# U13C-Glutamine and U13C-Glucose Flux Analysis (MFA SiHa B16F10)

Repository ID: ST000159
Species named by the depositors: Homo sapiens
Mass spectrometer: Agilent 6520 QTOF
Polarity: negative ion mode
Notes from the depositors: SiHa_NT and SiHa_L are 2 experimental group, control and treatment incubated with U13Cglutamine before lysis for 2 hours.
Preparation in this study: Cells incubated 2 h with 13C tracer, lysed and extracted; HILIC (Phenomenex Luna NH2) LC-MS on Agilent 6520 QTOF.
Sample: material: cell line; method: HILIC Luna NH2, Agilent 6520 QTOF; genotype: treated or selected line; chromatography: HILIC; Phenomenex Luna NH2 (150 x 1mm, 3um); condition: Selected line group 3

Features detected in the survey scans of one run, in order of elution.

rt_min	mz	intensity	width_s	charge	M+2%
4.62	891.577	2.6e3	83	-	-
4.62	428.177	2.3e3	41	-	-
4.62	466.175	1.8e3	42	-	-
4.62	243.065	1.8e3	16	-	-
4.62	871.573	1.6e3	36	-	-
4.64	843.562	1.2e3	23	-	-
4.65	387.173	2.5e3	26	-	-
4.65	763.517	1.4e3	13	-	-
4.67	388.815	1.5e3	123	-	-
4.67	819.554	1.2e3	12	1	-
4.67	343.159	1.1e3	22	-	-
4.69	479.177	1.6e3	33	-	-
4.69	858.532	1.1e3	12	-	-
4.70	870.576	1.8e3	87	-	-
4.70	270.140	1.2e3	15	-	-
4.70	220.057	1.1e3	41	-	-
4.72	299.093	2.3e3	11	-	-
4.74	805.569	1.8e3	36	-	-
4.74	311.128	1.1e3	8	-	-
4.74	436.171	1.0e3	22	-	-
4.77	215.038	1.2e3	8	-	-
4.79	198.074	3.5e3	66	-	-
4.80	297.138	1.6e3	20	-	-
4.80	156.063	1.4e3	42	-	-
4.80	205.159	1.2e3	35	-	-
4.80	154.063	1.1e3	16	-	-
4.82	349.151	2.7e3	37	-	-
4.82	253.123	1.7e3	20	-	-
4.82	273.103	1.1e3	17	-	-
4.84	594.509	1.6e3	23	1	-
4.84	386.817	1.3e3	83	-	-
4.84	291.103	1.2e3	61	-	-
4.84	253.213	1.2e3	9	-	-
4.84	173.955	1.1e3	7	-	-
4.85	333.102	2.6e3	6	-	-
4.85	345.126	1.5e3	10	-	-
4.85	286.101	1.4e3	43	-	-
4.85	354.853	1.0e3	46	-	-
4.87	319.113	2.6e3	17	1	-
4.87	242.078	1.9e3	7	-	-
4.87	767.531	1.3e3	65	-	-
4.87	352.855	1.2e3	23	-	-
4.89	310.133	2.5e3	8	-	-
4.89	763.515	1.1e3	11	-	-
4.90	256.236	1.6e3	45	-	-
4.90	287.102	1.3e3	7	-	-
4.90	146.079	1.0e3	10	-	-
4.92	793.552	2.8e3	43	-	-
4.92	272.102	2.0e3	67	-	-
4.92	897.616	1.2e3	33	1	-
4.94	158.126	3.0e3	36	-	-
4.94	389.308	1.7e3	41	-	-
4.95	318.127	1.8e3	9	-	-
4.95	290.046	1.3e3	17	-	-
4.97	235.180	1.8e3	41	-	-
4.97	234.042	1.2e3	18	-	-
4.99	819.569	2.5e3	55	-	-
4.99	794.555	1.5e3	38	-	-
4.99	372.122	1.2e3	7	-	-
4.99	821.572	1.1e3	34	1	-
4.99	352.857	1.0e3	16	-	-
5.00	476.176	2.2e3	37	-	-
5.00	766.527	1.9e3	86	-	-
5.00	876.592	1.5e3	39	1	-
5.02	867.575	3.6e3	124	-	-
5.02	318.130	1.7e3	11	-	-
5.02	742.537	1.2e3	47	-	-
5.04	246.074	2.1e3	16	-	-
5.04	466.173	1.8e3	10	1	-
5.04	479.173	1.5e3	30	-	-
5.04	359.117	1.4e3	93	-	-
5.04	346.143	1.0e3	26	-	-
5.04	205.160	1.0e3	12	-	-
5.05	895.613	3.7e3	34	1	-
5.05	328.133	3.1e3	5	-	-
5.05	287.102	1.9e3	48	-	-
5.05	338.035	1.6e3	23	-	-
5.07	738.508	2.8e3	43	-	-
5.07	921.633	2.4e3	36	-	-
5.07	345.131	2.3e3	22	-	-
5.07	367.106	1.6e3	33	-	-
5.09	342.146	3.2e3	29	-	-
5.09	442.171	3.1e3	72	-	-
5.09	874.608	2.3e3	23	-	-
5.09	716.517	2.2e3	69	-	-
5.09	319.109	2.0e3	16	-	-
5.09	893.590	2.0e3	135	-	-
5.09	171.008	1.3e3	24	-	-
5.09	184.072	1.2e3	26	-	-
5.09	820.572	1.1e3	37	-	-
5.09	849.594	1.0e3	12	-	-
5.10	130.192	1.6e3	26	-	-
5.12	289.088	3.2e3	12	-	-
5.12	173.117	1.2e3	40	-	-
5.14	289.055	2.5e3	8	-	-
5.14	338.038	1.7e3	30	-	-
5.14	212.074	1.6e3	24	-	-
5.14	336.121	1.3e3	25	-	-
5.14	199.170	1.1e3	33	-	-
5.14	275.107	1.1e3	15	-	-
